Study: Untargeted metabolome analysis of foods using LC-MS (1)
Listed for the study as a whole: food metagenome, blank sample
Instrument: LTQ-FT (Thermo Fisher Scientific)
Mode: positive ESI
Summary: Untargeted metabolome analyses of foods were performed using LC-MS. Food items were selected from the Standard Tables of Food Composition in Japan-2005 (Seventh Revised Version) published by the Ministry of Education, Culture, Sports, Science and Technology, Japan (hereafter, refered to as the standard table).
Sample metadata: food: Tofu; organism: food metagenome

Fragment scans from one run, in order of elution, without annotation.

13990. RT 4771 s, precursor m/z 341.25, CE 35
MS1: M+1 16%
Product m/z: 323.3640 305.3163 247.2519 313.2159 149.1317 157.1908 146.9505 120.9871 187.0600 173.0364 213.2381 324.1740 225.1791 285.2449 210.9464 109.1348
Height: 999 71 61 27 26 21 21 18 17 16 14 14 12 11 11 10

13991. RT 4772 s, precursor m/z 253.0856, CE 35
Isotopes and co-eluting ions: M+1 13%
Product m/z: 150.9757 235.1927 197.0900 225.2192 238.2111 128.9880 151.9182 155.0650 211.2135 170.9415 185.1732 113.0123 156.9784 123.0739 199.1680 141.0246 209.1954 239.2286 76.9877 206.0239 175.1145 161.8303 132.9588 136.0300 178.8293 189.0524 207.2526 103.9898
Height: 999 963 475 385 198 170 132 128 106 101 94 72 60 51 44 44 41 39 37 35 33 23 23 23 22 21 16 16

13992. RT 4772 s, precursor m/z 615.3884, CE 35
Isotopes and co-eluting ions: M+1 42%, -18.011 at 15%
Product m/z: 597.2156 596.2504 568.9796 393.1557 308.9666 324.0333 335.3170 402.9171 410.7842 580.2899 497.2718 561.5363 455.4495 523.2390 273.1992 490.4471 416.1909 431.4296 583.3558 517.6070 355.2984 539.5648 286.9711 421.2043 562.3068 373.1721 253.1219 493.2844
Height: 999 447 246 179 153 151 150 142 138 133 119 103 97 96 92 89 85 72 72 55 53 48 45 45 41 39 39 39

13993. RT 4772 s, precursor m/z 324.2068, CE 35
Product m/z: 268.1294 212.1618
Height: 999 23

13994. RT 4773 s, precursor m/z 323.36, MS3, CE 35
Product m/z: 305.2831 247.2534 245.1509 197.1040 182.9288 295.3600 287.2000 121.0142 281.2391 135.1515 185.1433 209.0127 167.0065 149.0421 223.1306 195.0692 147.2485 207.1547 131.0115 169.1078 263.1356 133.2433 219.3029 142.9015 106.9409 239.0673 157.1008 279.2825
Height: 999 306 235 208 192 155 136 122 116 114 102 101 94 86 81 70 68 64 62 52 52 50 49 48 47 47 46 45

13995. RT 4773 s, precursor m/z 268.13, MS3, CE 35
Product m/z: 212.0710 252.1008 184.1698
Height: 999 69 13

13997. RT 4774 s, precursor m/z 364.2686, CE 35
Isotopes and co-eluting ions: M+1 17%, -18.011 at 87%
Product m/z: 345.9723 347.0694 304.7255 323.3528 283.2050 297.2463 120.8360 155.0834 185.0849 277.1840 153.1615 203.1277 295.0996 251.1908 141.0567 328.1621 169.0155 161.1219 260.1736 189.1374 118.9601 249.2199 151.0853 238.2653 222.2529 219.1715 275.3143 130.8766
Height: 999 590 326 301 214 213 201 188 171 156 135 124 110 99 92 92 81 78 76 73 72 66 65 62 60 57 51 51

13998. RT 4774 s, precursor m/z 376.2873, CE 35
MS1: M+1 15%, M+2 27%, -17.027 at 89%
Product m/z: 341.1865 359.2595 358.4197 221.1189 223.2829 341.8132 154.9169 226.9927 151.1323 323.3403 319.3697 147.0609 193.1359 339.6814 327.7588 273.0435
Height: 999 765 535 193 155 146 136 110 97 91 74 70 63 57 36 35

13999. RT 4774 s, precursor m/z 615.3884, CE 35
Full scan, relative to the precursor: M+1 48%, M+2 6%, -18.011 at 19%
Product m/z: 597.5269 596.8429 548.2185 582.7363 574.9771 490.1013 299.3053 333.1494 569.2476 598.4885 477.4165 350.9439 409.9930 282.8031 463.1204 252.8803 425.2653 371.6656 490.8021 551.5755 581.9483 572.9199 330.1486 576.8254 541.3799 421.1332
Height: 999 548 317 185 156 152 143 141 136 131 125 115 86 85 83 81 75 60 56 45 45 44 37 35 34 31

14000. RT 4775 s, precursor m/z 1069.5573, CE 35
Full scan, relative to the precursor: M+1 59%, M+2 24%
Product m/z: 699.6918 1051.6670 648.6001 1050.8552 640.1299
Height: 999 740 546 320 222

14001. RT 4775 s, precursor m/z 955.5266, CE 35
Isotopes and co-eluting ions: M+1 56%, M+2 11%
Product m/z: 471.8680 614.4929 869.6903 643.8453 784.1552 911.6689 411.2397 755.7347 769.4173 652.2675
Height: 999 829 523 387 236 224 217 201 143 118

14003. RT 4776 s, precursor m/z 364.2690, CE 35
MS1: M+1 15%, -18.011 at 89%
Product m/z: 346.1852 347.0201 261.2891 141.1068 165.1237 314.8745 147.0420 323.2486 240.1238 237.2631 354.7676 332.3811 207.2625 153.0634 178.8718 199.1515 126.8571 155.0473 201.2045 149.1003 276.1225 355.3714 329.0930 132.8442 211.1141 294.9920 114.8657 108.8630
Height: 999 491 280 239 177 137 134 131 129 120 117 114 94 93 90 89 86 84 83 77 71 71 65 62 61 58 50 46

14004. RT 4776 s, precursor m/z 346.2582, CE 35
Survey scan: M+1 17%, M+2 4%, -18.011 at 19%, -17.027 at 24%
Product m/z: 328.2455 293.1397 275.1887 191.0131 329.2204 327.1522 297.1492 235.1269 253.1252 239.2021 311.2115 237.1269 264.8256 197.1025 314.9825 225.2141 183.0356 118.8683 281.1284 166.9166 243.1988 214.1087 241.1516 279.2726 308.8156 250.2403 175.1013 232.2500
Height: 999 307 284 249 243 224 182 113 102 97 88 84 83 77 75 72 71 66 65 55 51 49 46 42 40 40 40 39

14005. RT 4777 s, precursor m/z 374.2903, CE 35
Product m/z: 341.2537 358.2551 359.0941 150.9531 327.3098 267.1403 319.3690 335.2718 284.7390 265.3243 332.1667 148.9769 132.8809 206.8509 269.2657 325.3972 124.9921 268.3120 158.0410 169.0186 142.1230 191.0709 243.1189 155.1370 171.1408 308.9717 336.9288 198.8873
Height: 999 668 581 412 405 302 258 188 180 176 148 145 117 107 106 104 101 94 81 74 51 49 47 44 41 40 39 34

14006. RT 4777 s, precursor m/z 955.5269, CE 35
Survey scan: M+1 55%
Product m/z: 793.4815 686.3669 778.7835 918.7979 695.3856 513.4126 834.6575 606.9804 798.3688 937.1301
Height: 999 846 676 525 388 325 294 250 200 144

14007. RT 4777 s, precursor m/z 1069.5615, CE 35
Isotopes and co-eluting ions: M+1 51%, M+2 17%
Product m/z: 847.1353 630.4631 1051.6145 525.6289 1032.9392
Height: 999 722 666 474 207

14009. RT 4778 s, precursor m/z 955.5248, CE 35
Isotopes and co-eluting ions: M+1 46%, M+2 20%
Product m/z: 918.6041 826.9922 690.0092 851.7324 856.5571 509.8960 775.2849 720.4905 897.4893 793.4965 891.3406
Height: 999 858 656 656 566 522 443 364 321 295 255

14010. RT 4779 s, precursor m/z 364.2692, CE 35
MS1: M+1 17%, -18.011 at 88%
Product m/z: 346.0624 346.7869 328.3394 329.0315 211.1524 123.0973 133.1274 138.9933 322.8553 222.7986 177.0320 151.9442 216.8849 277.3069 203.0676 239.0038 167.0403 314.7663 161.1212 221.2802 184.1127 149.0386 295.3438 153.0364 282.1142 340.3368 267.2914 193.0437
Height: 999 408 294 245 173 137 124 119 91 75 74 71 71 68 67 67 63 62 59 55 54 47 45 42 41 33 30 29

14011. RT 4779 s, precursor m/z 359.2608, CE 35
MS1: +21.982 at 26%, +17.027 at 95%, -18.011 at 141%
Product m/z: 341.2601 251.3160 265.3123 323.2639 315.2330 247.2179 297.1638 313.0403 243.1088 120.9134 332.3359 295.2620 342.0211 149.1541 303.2806
Height: 999 192 135 91 37 35 29 28 20 19 18 15 14 13 12

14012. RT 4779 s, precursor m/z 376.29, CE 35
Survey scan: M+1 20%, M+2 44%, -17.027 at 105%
Product m/z: 341.1942 359.1359 151.0955 358.3069 327.1430 291.2124 353.0588 330.9938 312.9165 325.3369 169.1406 334.9624 153.8501 264.9536 208.9926 124.8736 237.8097 184.9728 251.2390 259.1372 345.2512 176.9299 175.9698 193.1790 255.2764 314.3847 218.8935 171.1161
Height: 999 509 284 251 195 103 80 63 54 53 50 47 44 38 35 32 31 31 29 28 25 24 22 20 20 19 16 16

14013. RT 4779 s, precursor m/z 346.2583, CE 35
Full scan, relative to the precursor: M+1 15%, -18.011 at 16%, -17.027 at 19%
Product m/z: 328.2435 296.9622 329.1589 275.3103 251.2313 310.3116 190.9327 327.3392 253.1940 269.1663 140.9152 311.0122 235.2240 267.1859 185.1636 195.2467 168.9916 183.0744 293.3386 164.9812 244.9543 314.9012 246.1140 152.9447 241.1335 177.1901 211.2595 119.1341
Height: 999 463 442 396 306 290 287 261 239 230 204 184 178 170 154 141 138 136 114 113 101 99 97 97 95 92 82 69

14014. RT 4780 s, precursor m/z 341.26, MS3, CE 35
Product m/z: 323.2465 233.2841 158.8700 173.1610 187.1487 217.2354 251.3563 134.9858 247.4463 255.3927 305.1679 181.0957 165.0922 299.2276 147.0809 261.0299 149.0849 267.4473 121.0011 145.0098 219.0495 270.8397 208.9378 177.1966
Height: 999 269 211 154 141 140 116 84 82 54 53 48 44 41 28 27 27 26 24 19 19 16 15 12

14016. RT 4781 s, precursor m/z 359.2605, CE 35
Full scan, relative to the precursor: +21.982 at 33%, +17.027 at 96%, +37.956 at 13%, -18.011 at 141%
Product m/z: 341.3155 251.2968 323.1934 317.8656 247.0994 313.9719 328.2069 120.9267 342.1294 208.8947 183.1501 225.0759 350.2705 273.1772 191.0195
Height: 999 130 61 23 23 22 18 18 17 17 15 14 13 12 10

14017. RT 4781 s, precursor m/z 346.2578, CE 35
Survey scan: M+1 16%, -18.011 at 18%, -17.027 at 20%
Product m/z: 328.1728 329.0434 190.8960 293.1951 199.2285 311.2765 264.8078 315.1995 275.2039 251.1082 192.8762 248.9557 211.1276 297.0240 245.9781 310.2182 235.0628 175.1314 319.2987 164.9368 179.1642 183.1573 161.1177 253.0968 215.0893 281.3539 147.1079 185.1777
Height: 999 733 331 234 226 222 180 180 147 128 121 120 119 117 105 100 99 88 80 75 74 71 63 60 56 54 48 45

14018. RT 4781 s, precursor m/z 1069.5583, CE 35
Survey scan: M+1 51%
Product m/z: 953.5942 584.6953 738.6199 1003.7601 679.3990
Height: 999 914 777 702 434

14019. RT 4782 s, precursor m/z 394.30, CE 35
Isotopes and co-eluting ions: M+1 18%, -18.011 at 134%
Product m/z: 341.3611 358.2996 335.1782 214.0404 277.2871 359.1858 334.2242 347.9268 258.9924 322.2598 271.3362 233.1070 314.8435 353.3641 308.2133 290.9157 212.1100 325.8758 385.3882 274.7491 303.2750 343.8310 280.0948 371.1480 219.0341 155.0537 228.8725
Height: 999 637 629 608 592 545 523 522 506 400 386 372 367 346 303 298 295 280 272 261 250 234 220 189 189 173 143

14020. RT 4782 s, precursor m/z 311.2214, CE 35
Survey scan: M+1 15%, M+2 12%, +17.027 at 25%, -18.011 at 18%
Product m/z: 293.2326 275.2814 235.1987 239.2404 253.1768 251.0836 197.1890 255.0740 191.1214 169.0036 209.1443 213.1152 294.1908 155.0623 151.0661 194.9262 148.9918 240.9314 189.1576 143.1387 171.1795
Height: 999 190 40 34 32 31 27 25 18 16 16 16 14 14 14 13 13 13 12 11 11

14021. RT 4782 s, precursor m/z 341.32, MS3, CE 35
Product m/z: 323.3555 173.0349 251.2357 187.2708 247.1965 158.8377 279.4418 295.1536 112.8777 120.7491 148.7736 235.3379 147.0569 154.7736 233.2782 181.1412 133.1552 241.0979 135.1190 253.2050 305.3343 249.1349 299.0560 183.1916 176.2428 297.4038 111.7896 243.2328
Height: 999 176 153 131 112 75 59 58 46 42 42 40 36 36 34 33 32 28 26 24 24 24 22 22 21 19 14 13

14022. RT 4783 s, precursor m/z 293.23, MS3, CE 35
Product m/z: 275.3072 235.2476 233.2025 257.3027 251.2997 209.2440 197.2316 161.2436 123.1013 211.1490 98.9617 183.2502 185.1948 231.0923 112.8080 246.9999 171.2202 136.9863 199.5870 239.3547 169.0851 193.1825 220.9914 191.1240 179.0936 247.6161 145.1243 116.8030
Height: 999 246 245 239 187 141 137 133 95 94 89 74 73 66 64 55 55 51 50 47 45 42 40 40 34 34 34 30

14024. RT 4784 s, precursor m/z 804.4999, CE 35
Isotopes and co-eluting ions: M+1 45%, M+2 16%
Product m/z: 787.3445 769.4409 628.4734 646.4612 768.3456 629.5157 669.5677 786.3347 668.4664 751.5665 647.3981 750.5149 645.5806 506.4138 687.3824 627.4824 505.5492 546.2414 686.2747 788.3825 684.1959 615.5762 545.2952 507.7352 782.0964 504.8978 739.8940 475.4465
Height: 999 983 555 509 478 457 391 350 277 235 227 140 75 63 54 54 40 37 36 29 28 26 25 24 22 22 20 20
